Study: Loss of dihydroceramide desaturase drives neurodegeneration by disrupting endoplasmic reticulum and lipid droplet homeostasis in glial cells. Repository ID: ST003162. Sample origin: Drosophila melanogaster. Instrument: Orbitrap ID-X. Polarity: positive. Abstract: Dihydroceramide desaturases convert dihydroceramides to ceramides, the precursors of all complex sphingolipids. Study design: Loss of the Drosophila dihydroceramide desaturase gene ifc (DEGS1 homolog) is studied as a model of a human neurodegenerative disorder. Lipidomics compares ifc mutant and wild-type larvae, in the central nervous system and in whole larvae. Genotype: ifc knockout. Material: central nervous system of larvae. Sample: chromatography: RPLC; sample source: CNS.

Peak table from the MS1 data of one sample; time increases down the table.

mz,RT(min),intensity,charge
257.074,10.04,5.2e4,-
742.810,10.05,2.3e5,1
704.863,10.05,2.0e5,1
940.756,10.05,1.4e5,-
744.643,10.05,1.3e5,-
762.653,10.05,9.6e4,-
1078.772,10.05,8.8e4,-
786.661,10.05,6.6e4,-
780.757,10.05,6.1e4,-
450.940,10.05,5.9e4,-
750.601,10.05,5.1e4,-
785.598,10.05,4.7e4,1
437.193,10.05,4.6e4,-
819.569,10.05,4.4e4,-
1094.738,10.05,4.4e4,-
963.101,10.05,4.4e4,-
1344.954,10.05,4.3e4,1
588.828,10.06,2.4e5,-
681.494,10.06,2.4e5,2
787.658,10.06,2.3e5,1
1100.753,10.06,1.1e5,-
427.290,10.06,9.9e4,1
956.721,10.06,4.6e4,-
1314.664,10.06,4.4e4,-
781.576,10.06,9.8e4,-
725.610,10.06,4.5e4,-
403.233,10.06,4.4e4,-
768.651,10.07,1.7e5,-
623.448,10.08,1.1e5,-
771.172,10.08,1.0e5,1
622.444,10.09,2.9e5,-
783.663,10.09,1.4e5,-
953.516,10.09,1.0e5,-
511.255,10.09,7.0e4,1
801.673,10.09,5.6e4,-
595.208,10.10,2.2e5,-
772.674,10.10,8.8e4,1
274.274,10.10,8.1e4,-
790.684,10.10,7.9e4,1
579.231,10.10,4.3e4,-
430.370,10.11,4.5e4,-
220.935,10.12,3.2e5,-
894.572,10.12,5.2e4,1
608.455,10.12,4.8e4,1
663.196,10.13,5.2e4,-
616.827,10.13,1.9e5,-
431.384,10.14,1.1e5,1
815.136,10.14,7.0e4,-
1300.927,10.14,6.7e4,1
530.348,10.15,1.2e5,1
448.291,10.17,1.1e5,1
492.345,10.17,4.6e4,-
792.791,10.17,1.3e5,-
552.382,10.18,2.5e5,2
1256.902,10.22,7.6e4,1
771.903,10.23,4.5e4,-
368.425,10.26,7.0e4,1
547.403,10.26,5.0e4,-
814.773,10.26,8.1e4,-
990.736,10.26,5.7e4,-
632.492,10.27,4.7e4,-
397.993,10.28,5.0e4,-
1212.876,10.31,1.1e5,1
496.376,10.33,7.7e4,-
530.369,10.38,1.1e5,2
579.450,10.38,4.6e4,1
1168.850,10.41,1.3e5,1
1124.823,10.49,1.7e5,-
1125.827,10.51,1.0e5,1
910.625,10.53,4.3e4,1
1026.708,10.55,4.6e4,1
547.403,10.57,4.8e4,1
1080.797,10.60,2.1e5,1
830.738,10.66,6.6e4,-
655.206,10.68,1.1e5,1
355.070,10.68,5.6e4,1
527.904,10.69,2.5e5,-
1036.771,10.69,2.4e5,1
371.101,10.69,8.8e4,1
954.651,10.76,3.2e5,1
866.599,10.76,4.7e4,1
982.682,10.76,4.5e4,1
505.390,10.80,3.0e5,2
253.239,10.80,9.4e4,-
992.745,10.80,3.2e5,1
632.792,10.89,1.1e5,-
483.377,10.91,1.6e5,-
948.719,10.92,3.6e5,1
362.298,10.92,2.0e5,2
759.565,10.92,7.0e4,1
483.878,10.93,9.0e4,-
225.207,10.95,1.7e5,-
910.625,10.96,2.6e5,1
458.420,11.05,1.8e5,1
744.432,11.09,4.4e4,1
866.599,11.19,2.0e5,1
816.640,11.27,3.6e5,1
818.647,11.29,4.8e4,1
780.481,11.36,3.4e5,1
772.614,11.42,3.3e5,1
